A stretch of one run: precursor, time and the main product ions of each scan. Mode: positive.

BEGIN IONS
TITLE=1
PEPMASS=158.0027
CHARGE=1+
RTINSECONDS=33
78.9971 233
97.0075 379
106.9917 999
125.0023 773
130.0077 30
158.0027 37
END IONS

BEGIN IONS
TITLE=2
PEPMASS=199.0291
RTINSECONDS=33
78.9972 100
97.0077 195
106.9920 917
125.0026 999
130.0080 32
158.0030 826
176.0135 228
188.9730 105
196.9618 43
END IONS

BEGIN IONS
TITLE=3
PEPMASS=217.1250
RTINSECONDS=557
103.9967 999
105.0000 364
217.1250 701
END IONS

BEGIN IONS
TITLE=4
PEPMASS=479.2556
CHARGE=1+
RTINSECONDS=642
251.0470 999
321.1253 499
391.2035 411
479.2557 117
END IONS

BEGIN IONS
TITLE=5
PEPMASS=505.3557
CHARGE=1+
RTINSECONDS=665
250.0628 308
320.1412 458
390.2195 999
460.2976 314
END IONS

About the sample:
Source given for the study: Ocean Environmental Samples
Mass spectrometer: Q Exactive
Method: Q Exactive LC-MS
Dataset: 220420 PlumesBlooms EnvMetabOrbi
Accession: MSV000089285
